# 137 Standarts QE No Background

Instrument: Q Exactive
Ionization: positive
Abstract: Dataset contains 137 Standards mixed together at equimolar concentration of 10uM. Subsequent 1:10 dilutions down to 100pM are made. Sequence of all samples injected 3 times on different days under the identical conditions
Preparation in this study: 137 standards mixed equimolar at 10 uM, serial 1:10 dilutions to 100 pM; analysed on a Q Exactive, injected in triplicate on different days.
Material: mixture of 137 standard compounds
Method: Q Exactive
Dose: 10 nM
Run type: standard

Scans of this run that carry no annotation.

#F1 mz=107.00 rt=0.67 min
86.0041,100
76.9989,53
79.0548,39
95.0093,23
79.0218,10
91.0548,5
107.0003,3
105.0703,3
95.0495,2

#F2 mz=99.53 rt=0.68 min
86.0042,100
76.9989,43
81.0705,28
95.0094,25
88.0051,14
87.0019,13
88.0001,9
79.0222,7
97.0105,7
77.9969,5
83.0861,4
79.0548,4
78.9953,2

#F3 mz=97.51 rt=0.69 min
86.0041,100
76.9989,46
95.0093,23
79.0219,8
77.9887,2

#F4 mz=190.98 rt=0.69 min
130.9819,100
176.9695,58
116.9665,40
162.9539,14
79.0219,12
167.9768,10
105.9632,8
80.9456,6
128.9506,6
112.9713,4
160.9750,3
149.9521,3
146.9459,3
178.9482,3
98.9561,3
139.9824,3
179.9533,2
146.9604,2
158.9586,2

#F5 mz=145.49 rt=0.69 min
116.0055,100
114.9865,84
79.0218,82
123.9916,65
107.0004,49
134.9198,39
125.0105,8
130.9820,7
124.9896,7
122.0195,6
105.9810,6
76.9989,6
115.9838,6
86.0042,6
78.0140,6
90.9482,5
116.9096,5
97.9950,5
81.0175,4
121.9661,4
80.0252,3
128.9509,3
118.9674,3
135.9199,2

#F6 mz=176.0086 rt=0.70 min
116.0055,100
107.0003,33
146.0069,13
125.0108,11
137.0017,7
97.9949,3
86.0041,2

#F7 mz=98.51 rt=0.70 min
86.0041,100
87.0048,45
76.9989,42
95.0094,21
77.9999,10
79.0218,7
81.0704,7
90.9480,4
96.0100,3
79.0548,3

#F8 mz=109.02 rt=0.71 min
86.0041,100
76.9989,56
95.0094,25
81.0704,17
79.0220,12
81.0344,11
88.0006,8
79.0550,4
78.9956,3
97.0060,2
87.0024,2

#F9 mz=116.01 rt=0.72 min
86.0041,100
76.9989,51
93.0371,51
107.0002,43
75.0268,42
95.0095,21
79.0219,6
92.9487,3

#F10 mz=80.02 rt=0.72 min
80.0211,100
76.9989,13
77.9885,4

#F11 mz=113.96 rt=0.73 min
90.9482,100
113.9640,48
91.0578,11
108.9585,8
79.0548,3
96.0813,2
86.0607,2

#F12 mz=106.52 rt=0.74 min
86.0041,100
76.9989,39
79.0549,37
95.0093,24
79.0218,7
91.0546,2

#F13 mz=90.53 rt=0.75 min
88.0048,100
79.0184,72
88.0234,26
86.0040,17
87.0045,10
76.9988,4
84.9461,3
78.9952,3
85.0234,3

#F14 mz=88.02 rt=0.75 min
86.0040,100
76.9988,47
79.0218,7
77.9885,6

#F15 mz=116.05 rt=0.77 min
93.0371,100
75.0267,86
86.0041,8
76.9990,3

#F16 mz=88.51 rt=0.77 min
86.0040,100
76.9988,47
79.0218,8
77.9885,4

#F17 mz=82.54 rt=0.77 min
80.0350,100

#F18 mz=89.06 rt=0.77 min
87.0046,100
77.9994,23
86.0040,13
76.9987,6

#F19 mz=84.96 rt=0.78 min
84.9603,100
82.4770,1

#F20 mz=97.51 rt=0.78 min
86.0040,100
76.9988,44
95.0093,24
79.0218,7

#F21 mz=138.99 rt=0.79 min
115.9703,100
79.9494,28
121.0285,19
79.0219,13
97.9597,12
116.9723,7
128.9862,7
114.9711,7
93.0702,6
116.0054,5
121.1011,4
97.0650,4
95.0859,3

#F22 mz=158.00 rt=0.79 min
125.0027,100
106.9924,85
97.0080,27
78.9976,14
116.0055,12
79.0218,11
80.0252,8
102.0918,6
158.0028,5
80.0211,4
111.9685,2

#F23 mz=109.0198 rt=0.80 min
86.0040,100
76.9988,40
95.0093,25
81.0703,13
81.0340,9
79.0218,8
82.0739,5
79.0549,3
78.0142,2

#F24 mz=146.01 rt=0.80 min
116.0056,100
118.9677,42
107.0001,35
90.9480,8
119.9756,8
125.0107,7
87.0445,7
116.9522,7
79.0216,7
117.9599,6
107.9508,5
123.0224,4
86.0686,4

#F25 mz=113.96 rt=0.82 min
90.9482,100
113.9640,42
91.0575,10
108.9587,9

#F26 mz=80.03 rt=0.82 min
76.9989,100
77.9887,34
77.9968,9

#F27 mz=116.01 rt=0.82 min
93.0371,100
75.0267,80
86.0042,8
107.0004,5
76.9990,5
92.9487,2

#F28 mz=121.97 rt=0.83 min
116.9664,100
80.9456,73
98.9560,16

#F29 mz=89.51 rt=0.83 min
87.0046,100
77.9995,26

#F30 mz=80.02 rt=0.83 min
80.0211,100
76.9989,21
77.9885,7

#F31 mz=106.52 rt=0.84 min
86.0041,100
79.0548,90
76.9990,34
95.0093,25
91.0548,4
79.0217,4
95.0496,4
90.9481,3

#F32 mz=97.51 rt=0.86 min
86.0040,100
76.9988,44
95.0093,23
79.0218,8
90.9482,4

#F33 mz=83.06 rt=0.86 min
83.0610,100
80.0350,48

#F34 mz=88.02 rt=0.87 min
86.0039,100
76.9988,45
88.0222,7
79.0218,7
77.9886,3

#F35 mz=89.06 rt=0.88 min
87.0046,100
77.9994,25
86.0039,7
76.9986,4

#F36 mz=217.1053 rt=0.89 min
217.1047,100
173.0810,13
155.0700,10
111.0442,7
193.9474,4
89.0600,1
83.0499,1
129.0547,1
202.0781,1
152.1217,1

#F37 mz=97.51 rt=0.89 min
86.0039,100
76.9988,41
95.0093,24
79.0217,9

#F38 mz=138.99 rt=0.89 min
115.9703,100
79.9494,26
121.0285,13
97.9599,11
116.9725,6
79.0217,6
114.9712,4
128.9867,4
93.0703,4
121.1013,3

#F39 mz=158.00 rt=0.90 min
125.0027,100
106.9923,86
97.0080,24
78.9977,11
79.0219,5
102.0918,4
80.0254,4

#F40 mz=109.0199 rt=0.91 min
86.0040,100
76.9989,53
95.0093,29
81.0704,29
81.0340,19
79.0221,5
79.0548,5
82.0739,3
91.0546,3

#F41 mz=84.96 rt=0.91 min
84.9603,100
85.0290,19
85.0653,10

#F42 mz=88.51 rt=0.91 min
86.0039,100
76.9988,45
79.0219,6

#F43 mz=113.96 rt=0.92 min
90.9482,100
91.0580,11
108.9585,8
96.0812,3
79.0550,3

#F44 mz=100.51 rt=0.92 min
86.0040,100
76.9988,42
83.0497,40
89.0023,33
95.0093,24
82.0116,20
98.0078,19
83.0862,16
79.0217,4

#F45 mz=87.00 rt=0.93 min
85.0072,100
77.9994,77

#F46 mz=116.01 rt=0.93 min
93.0371,100
75.0266,96
86.0041,24
92.9486,14
107.0003,7
76.9988,7
88.0762,5
98.0685,4

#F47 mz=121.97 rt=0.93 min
116.9664,100
80.9456,72
98.9560,19

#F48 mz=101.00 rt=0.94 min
83.0497,100
82.0118,37
101.0036,28
89.0025,24
87.0026,7
98.0078,6

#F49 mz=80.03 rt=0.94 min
76.9989,100
77.9886,52

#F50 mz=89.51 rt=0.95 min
87.0046,100
77.9994,25

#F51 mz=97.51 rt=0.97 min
86.0038,100
76.9987,44
95.0092,23
79.0219,8
90.9482,6
79.9495,4
79.0549,2
